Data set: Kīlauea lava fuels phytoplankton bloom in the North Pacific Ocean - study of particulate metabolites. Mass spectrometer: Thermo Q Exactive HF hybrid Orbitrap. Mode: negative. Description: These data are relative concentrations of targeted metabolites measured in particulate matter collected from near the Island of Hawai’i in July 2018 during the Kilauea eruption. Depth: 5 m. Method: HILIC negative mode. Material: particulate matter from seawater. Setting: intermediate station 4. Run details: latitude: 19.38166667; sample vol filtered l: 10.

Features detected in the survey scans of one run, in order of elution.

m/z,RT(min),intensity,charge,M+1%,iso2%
238.109,2.28,1.0e5,-,-,-
201.076,2.28,6.8e4,-,-,-
99.044,2.28,6.2e4,-,-,-
265.158,2.29,3.8e5,-,-,-
157.086,2.29,3.8e5,-,-,-
622.991,2.29,3.1e5,-,-,-
60.967,2.29,2.5e5,-,-,-
620.994,2.29,2.5e5,-,-,-
193.087,2.29,2.0e5,-,-,-
371.230,2.29,1.1e5,-,-,-
84.008,2.29,9.6e4,-,-,-
529.058,2.31,3.7e5,-,-,-
309.102,2.31,2.3e5,-,-,-
185.082,2.31,1.4e5,-,-,-
115.039,2.31,9.3e4,-,-,-
159.102,2.31,8.6e4,-,-,-
60.980,2.32,8.7e4,-,-,-
101.060,2.34,3.8e5,-,-,-
257.176,2.34,1.6e5,-,-,-
96.984,2.34,6.7e4,-,-,-
238.870,2.35,1.8e5,-,-,-
135.029,2.35,7.7e4,-,-,-
240.871,2.37,2.2e5,-,-,-
61.027,2.37,1.8e5,-,-,-
234.872,2.37,1.8e5,-,-,-
72.992,2.37,1.2e5,-,-,-
196.903,2.37,1.2e5,-,-,-
61.009,2.37,9.3e4,-,-,-
101.023,2.37,5.3e4,-,-,-
226.109,2.39,1.0e5,-,-,-
156.996,2.39,6.1e4,-,-,-
148.112,2.39,5.8e4,-,-,-
169.098,2.40,2.6e5,-,-,-
78.966,2.40,1.1e5,-,-,-
102.055,2.40,9.0e4,-,-,-
90.970,2.42,2.4e5,-,-,-
60.957,2.42,1.7e5,-,-,-
61.005,2.42,1.1e5,-,-,-
169.008,2.43,1.9e5,-,-,-
256.086,2.43,1.5e5,-,-,-
164.035,2.45,1.1e5,-,-,-
394.943,2.45,1.1e5,-,-,-
209.045,2.46,2.7e5,-,-,-
237.871,2.46,1.8e5,-,-,-
227.803,2.46,1.3e5,-,-,-
87.008,2.46,8.5e4,-,-,-
74.993,2.48,1.0e5,-,-,-
157.086,2.48,6.7e4,-,-,-
325.185,2.48,5.5e4,-,-,-
246.058,2.49,6.0e4,-,-,-
208.061,2.51,9.5e4,-,-,-
258.099,2.53,2.0e5,-,-,-
174.954,2.53,1.0e5,-,-,-
60.947,2.54,1.8e5,-,-,-
61.036,2.54,1.8e5,-,-,-
61.998,2.54,1.3e5,-,-,-
210.932,2.54,4.9e4,-,-,-
240.088,2.56,1.2e5,-,-,-
235.954,2.57,9.5e4,-,-,-
112.985,2.57,6.2e4,-,-,-
60.974,2.59,1.1e5,-,-,-
137.940,2.62,1.1e5,-,-,-
366.036,2.62,8.9e4,-,-,-
72.992,2.62,8.8e4,-,-,-
196.903,2.62,8.5e4,-,-,-
98.024,2.62,7.5e4,-,-,-
292.892,2.62,7.3e4,-,-,-
127.896,2.62,5.2e4,-,-,-
214.081,2.63,2.5e5,-,-,-
60.967,2.63,2.1e5,-,-,-
226.072,2.63,1.3e5,-,-,-
60.974,2.63,1.2e5,-,-,-
84.950,2.63,6.1e4,-,-,-
96.969,2.63,6.0e4,-,-,-
96.984,2.63,5.6e4,-,-,-
77.968,2.65,1.3e5,-,-,-
156.943,2.65,9.7e4,-,-,-
129.055,2.65,5.1e4,-,-,-
105.935,2.66,1.1e5,-,-,-
265.148,2.68,8.6e4,-,-,-
60.979,2.68,7.3e4,-,-,-
101.023,2.68,6.3e4,-,-,-
428.837,2.71,8.9e4,-,-,-
214.080,2.73,3.0e5,-,-,-
107.035,2.73,2.5e5,-,-,-
132.056,2.73,1.5e5,-,-,-
227.800,2.73,1.5e5,-,-,-
208.934,2.73,1.4e5,-,-,-
192.911,2.73,8.9e4,-,-,-
61.002,2.74,2.2e5,-,-,-
61.027,2.74,2.0e5,-,-,-
61.009,2.74,1.1e5,-,-,-
248.055,2.76,5.8e4,-,-,-
246.058,2.77,7.8e4,-,-,-
250.145,2.77,6.9e4,-,-,-
61.115,2.80,3.8e5,-,-,-
83.024,2.80,2.3e5,-,-,-
109.040,2.80,1.5e5,-,-,-
281.249,2.80,8.4e4,-,-,-
233.155,2.80,7.9e4,-,-,-
